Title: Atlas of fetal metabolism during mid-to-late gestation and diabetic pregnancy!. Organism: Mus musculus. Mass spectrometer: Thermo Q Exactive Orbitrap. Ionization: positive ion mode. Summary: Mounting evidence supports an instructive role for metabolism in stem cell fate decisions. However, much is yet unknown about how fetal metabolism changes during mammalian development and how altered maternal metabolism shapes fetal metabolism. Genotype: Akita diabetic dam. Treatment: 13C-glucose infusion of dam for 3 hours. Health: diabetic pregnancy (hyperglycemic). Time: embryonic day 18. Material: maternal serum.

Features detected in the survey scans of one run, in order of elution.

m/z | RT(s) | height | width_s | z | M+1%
251.1795 | 105 | 3.7e5 | 14 | - | -
345.2733 | 105 | 3.5e5 | 30 | - | -
478.2912 | 105 | 3.4e5 | 17 | - | -
300.1792 | 105 | 3.1e5 | 19 | - | -
279.2312 | 105 | 2.8e5 | 16 | - | -
365.2995 | 105 | 2.7e5 | 11 | - | -
169.0852 | 105 | 2.5e5 | 19 | - | -
123.0801 | 108 | 4.2e5 | 22 | - | -
494.3223 | 108 | 4.0e5 | 22 | - | -
246.1692 | 108 | 3.7e5 | 25 | - | -
278.1588 | 108 | 3.3e5 | 17 | - | -
309.2247 | 108 | 3.3e5 | 17 | - | -
400.3404 | 108 | 3.2e5 | 17 | - | -
149.1319 | 108 | 3.1e5 | 22 | - | -
453.4396 | 108 | 2.9e5 | 14 | - | -
183.1486 | 108 | 2.7e5 | 14 | - | -
213.1476 | 108 | 2.6e5 | 17 | - | -
336.2001 | 108 | 2.6e5 | 11 | - | -
118.0649 | 108 | 2.0e5 | 28 | - | -
264.2080 | 110 | 3.9e5 | 17 | - | -
266.1587 | 110 | 3.5e5 | 17 | - | -
71.0851 | 110 | 3.4e5 | 19 | - | -
292.2386 | 110 | 3.3e5 | 14 | - | -
433.1477 | 110 | 3.2e5 | 17 | - | -
215.1269 | 110 | 3.2e5 | 22 | - | -
518.3209 | 110 | 3.2e5 | 22 | - | -
216.1950 | 110 | 3.1e5 | 11 | - | -
204.1220 | 110 | 2.8e5 | 28 | - | -
363.2360 | 110 | 2.3e5 | 22 | - | -
195.1374 | 110 | 2.2e5 | 19 | - | -
183.1011 | 110 | 1.7e5 | 31 | - | -
644.4856 | 113 | 4.0e5 | 14 | - | -
292.2107 | 113 | 3.7e5 | 11 | - | -
394.2208 | 113 | 3.6e5 | 14 | - | -
141.0904 | 113 | 3.5e5 | 19 | - | -
346.2571 | 113 | 2.5e5 | 22 | - | -
167.1060 | 113 | 2.4e5 | 26 | - | -
137.0956 | 113 | 2.3e5 | 17 | - | -
111.1167 | 116 | 3.7e5 | 17 | - | -
417.1525 | 116 | 3.5e5 | 28 | - | -
230.1388 | 116 | 1.8e5 | 132 | - | -
226.1429 | 119 | 3.5e5 | 22 | - | -
121.1009 | 119 | 2.8e5 | 39 | - | -
213.1587 | 119 | 2.3e5 | 14 | - | -
233.1277 | 121 | 4.1e5 | 14 | - | -
285.1320 | 121 | 4.0e5 | 11 | - | -
244.1533 | 121 | 3.8e5 | 73 | - | -
174.1118 | 121 | 3.5e5 | 91 | - | -
216.1587 | 121 | 3.4e5 | 46 | - | -
304.2218 | 121 | 1.8e5 | 23 | - | -
481.4147 | 124 | 4.1e5 | 17 | - | -
198.1848 | 124 | 3.3e5 | 23 | - | -
72.0439 | 124 | 1.9e5 | 14 | - | -
137.0804 | 124 | 1.6e5 | 30 | - | -
192.1812 | 127 | 3.1e5 | 15 | - | -
898.7795 | 127 | 1.3e5 | 30 | - | -
313.3198 | 130 | 2.7e5 | 57 | - | -
383.3251 | 130 | 1.9e5 | 36 | - | -
217.1539 | 130 | 1.7e5 | 30 | - | -
201.1779 | 130 | 1.2e5 | 15 | - | -
385.3407 | 133 | 3.2e5 | 60 | 1 | 24
282.3429 | 133 | 3.0e5 | 17 | - | -
162.1120 | 133 | 2.5e5 | 39 | - | -
460.2802 | 133 | 1.9e5 | 15 | - | -
280.1339 | 133 | 1.7e5 | 21 | - | -
311.3042 | 133 | 1.4e5 | 56 | - | -
216.1745 | 133 | 1.4e5 | 21 | - | -
876.7937 | 133 | 1.3e5 | 66 | - | -
202.1063 | 133 | 1.3e5 | 39 | - | -
922.7801 | 133 | 1.1e5 | 39 | - | -
546.3505 | 133 | 9.4e4 | 27 | - | -
107.0855 | 133 | 9.3e4 | 15 | - | -
125.0707 | 133 | 8.5e4 | 30 | - | -
218.1379 | 136 | 4.1e5 | 56 | - | -
156.1014 | 136 | 2.7e5 | 73 | - | -
280.3899 | 136 | 2.3e5 | 24 | - | -
170.0958 | 136 | 1.5e5 | 209 | - | -
89.0599 | 136 | 1.0e5 | 15 | - | -
197.9785 | 136 | 8.8e4 | 18 | - | -
173.1166 | 136 | 8.4e4 | 36 | - | -
260.1482 | 136 | 7.4e4 | 52 | - | -
282.2314 | 139 | 3.4e5 | 33 | - | -
202.0522 | 139 | 1.8e5 | 36 | - | -
203.1268 | 139 | 1.0e5 | 45 | - | -
198.0816 | 139 | 9.6e4 | 24 | - | -
118.0649 | 139 | 6.7e4 | 21 | - | -
100.0758 | 142 | 3.1e5 | 33 | - | -
342.3099 | 142 | 2.3e5 | 62 | - | -
132.1016 | 142 | 2.1e5 | 33 | - | -
192.0683 | 142 | 1.9e5 | 54 | - | -
197.0927 | 142 | 1.6e5 | 33 | - | -
116.0705 | 142 | 1.1e5 | 64 | - | -
461.3354 | 142 | 7.6e4 | 36 | - | -
218.1743 | 145 | 3.3e5 | 39 | - | -
189.1308 | 145 | 2.8e5 | 63 | - | -
190.0492 | 145 | 2.0e5 | 49 | - | -
86.0604 | 145 | 1.8e5 | 33 | - | -
201.0852 | 145 | 1.6e5 | 24 | - | -
201.1691 | 145 | 1.5e5 | 21 | - | -
193.0926 | 145 | 9.4e4 | 27 | - | -
